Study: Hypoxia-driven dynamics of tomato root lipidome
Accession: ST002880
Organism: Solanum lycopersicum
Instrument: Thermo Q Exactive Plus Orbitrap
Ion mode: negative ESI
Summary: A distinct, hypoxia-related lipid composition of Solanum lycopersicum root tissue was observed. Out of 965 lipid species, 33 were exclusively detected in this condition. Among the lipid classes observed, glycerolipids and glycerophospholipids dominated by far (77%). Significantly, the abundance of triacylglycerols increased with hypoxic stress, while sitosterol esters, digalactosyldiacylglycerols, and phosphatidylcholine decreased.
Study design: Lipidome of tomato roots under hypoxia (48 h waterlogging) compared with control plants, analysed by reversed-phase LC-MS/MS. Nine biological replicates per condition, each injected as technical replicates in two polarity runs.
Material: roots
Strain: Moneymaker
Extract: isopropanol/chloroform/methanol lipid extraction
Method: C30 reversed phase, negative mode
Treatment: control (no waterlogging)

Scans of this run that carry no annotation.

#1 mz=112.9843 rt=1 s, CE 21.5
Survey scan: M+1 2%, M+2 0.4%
68.9942,100
112.9843,9

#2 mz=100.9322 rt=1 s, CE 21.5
99.9243,57
100.9032,19
100.9245,86
100.9322,100
100.9446,50
100.9662,3
101.0229,2

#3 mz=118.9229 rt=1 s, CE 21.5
118.8934,2
118.9229,100
119.0237,5
119.0336,3

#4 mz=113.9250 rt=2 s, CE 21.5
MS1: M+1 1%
52.9978,6
68.9943,98
69.9976,100
113.9251,14

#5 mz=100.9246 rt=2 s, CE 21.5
53.0192,100

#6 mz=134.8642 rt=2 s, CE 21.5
134.8430,1
134.8642,100
134.8856,1
134.9161,1

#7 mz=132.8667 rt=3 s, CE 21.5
115.9195,1
132.8666,100

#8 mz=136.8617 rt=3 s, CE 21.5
92.9185,1
92.9922,1
93.0330,1
136.8616,100

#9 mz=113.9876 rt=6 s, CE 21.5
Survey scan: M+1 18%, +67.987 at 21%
68.9943,100
69.9976,72
97.9297,9
113.9874,11

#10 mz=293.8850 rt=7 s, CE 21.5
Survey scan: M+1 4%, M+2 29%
68.9942,4
71.0121,5
86.9483,3
111.9695,3
112.9842,100
141.8914,11
159.8984,6
202.1894,3
203.8887,11
221.1539,16
222.1578,3
235.8789,16
236.1048,25
237.1099,4
248.8888,3
293.8842,5

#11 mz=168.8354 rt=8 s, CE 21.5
71.0457,12
125.0957,29
168.8352,100

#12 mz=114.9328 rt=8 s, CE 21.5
63.9722,3
68.9942,14
70.0831,24
71.0487,4
97.9299,10
99.9244,60
114.9327,100

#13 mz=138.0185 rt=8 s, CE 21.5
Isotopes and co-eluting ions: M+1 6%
94.0282,5
104.0353,5
108.0204,8
138.0184,100

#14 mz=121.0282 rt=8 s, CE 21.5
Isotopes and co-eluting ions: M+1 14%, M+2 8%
63.9463,6
87.0119,6
94.0285,7
121.0282,100

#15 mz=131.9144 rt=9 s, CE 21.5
70.7774,10
99.9244,19
100.9320,6
115.9194,100

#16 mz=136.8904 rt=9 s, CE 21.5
92.9184,3
93.0336,12
93.0443,3
136.8905,100

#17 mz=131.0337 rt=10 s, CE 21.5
65.0128,8
68.9495,8
87.0436,49
99.9244,67
113.9249,100
131.0337,20

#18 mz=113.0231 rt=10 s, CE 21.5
68.9942,100

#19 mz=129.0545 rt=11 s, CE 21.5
71.0410,46
84.9835,100
85.0276,9
99.9242,21
123.9457,9
129.0545,12

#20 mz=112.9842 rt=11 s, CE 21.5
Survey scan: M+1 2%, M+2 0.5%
68.9942,100
70.1839,2
112.9843,9

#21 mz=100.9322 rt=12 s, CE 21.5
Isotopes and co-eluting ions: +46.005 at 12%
71.0054,2
71.0095,1
83.9293,1
84.9298,1
100.9321,100

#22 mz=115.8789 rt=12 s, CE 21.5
99.9244,100
115.8817,5

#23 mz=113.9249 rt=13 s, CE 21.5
68.9943,20
69.9976,16
97.9300,11
113.9249,100

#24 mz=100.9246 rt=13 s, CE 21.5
83.9295,1
88.0086,1
100.9245,100

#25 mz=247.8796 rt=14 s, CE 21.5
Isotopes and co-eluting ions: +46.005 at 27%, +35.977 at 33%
118.9225,6
134.8932,6
145.8165,4
175.8046,5
191.0351,5
212.9106,100

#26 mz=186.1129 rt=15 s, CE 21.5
52.9749,5
77.0332,5
99.9246,7
116.9267,6
125.0958,55
139.8887,6
142.8968,8
142.9129,9
158.8917,11
186.1126,100

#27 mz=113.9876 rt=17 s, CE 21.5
68.9942,100
69.9976,79
84.9361,5
91.0246,5
97.9300,37
113.9874,17

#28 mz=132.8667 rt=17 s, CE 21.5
100.9322,5
115.9194,100
116.9195,3
132.8666,13

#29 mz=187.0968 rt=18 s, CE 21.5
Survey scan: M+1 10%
70.9722,8
70.9765,4
96.8545,2
97.9297,3
98.9377,2
99.9244,7
109.9485,2
113.9249,9
115.9193,5
116.9270,5
125.0599,2
125.0958,48
142.8970,6
142.9127,6
143.8981,8
158.8918,12
159.8925,12
169.0863,3
187.0969,100

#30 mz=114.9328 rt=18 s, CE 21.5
68.9942,8
71.0487,2
97.9297,9
99.9243,70
114.9327,100

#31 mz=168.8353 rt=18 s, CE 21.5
63.8975,5
70.9884,18
70.9926,13
116.8506,6
125.0959,56
134.8939,11
168.8353,100

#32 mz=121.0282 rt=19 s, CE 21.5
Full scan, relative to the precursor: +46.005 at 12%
63.9122,6
68.0736,5
100.9244,8
121.0281,100

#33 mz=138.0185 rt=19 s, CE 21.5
55.9531,4
81.0221,5
89.9410,5
94.0277,5
99.9246,5
108.0201,11
111.0072,6
118.9230,8
129.8537,4
138.0184,100

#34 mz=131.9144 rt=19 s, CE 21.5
99.9243,18
100.9322,5
115.9193,100

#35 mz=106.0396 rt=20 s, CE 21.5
50.0634,11
66.4694,12
70.3559,100
71.9184,11
81.1579,12
106.0397,42

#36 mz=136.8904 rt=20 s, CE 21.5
84.0459,3
93.0330,14
136.8905,100

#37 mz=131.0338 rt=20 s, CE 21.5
55.0091,9
85.0642,12
87.0436,33
98.9379,9
99.9244,92
113.9249,100
131.0338,21

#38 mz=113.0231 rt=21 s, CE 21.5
68.9942,100

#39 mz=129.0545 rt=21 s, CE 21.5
84.9837,100
85.0279,13
94.0049,6
99.9242,24

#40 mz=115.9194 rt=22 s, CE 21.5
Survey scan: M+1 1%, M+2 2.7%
99.9243,11
115.9194,100
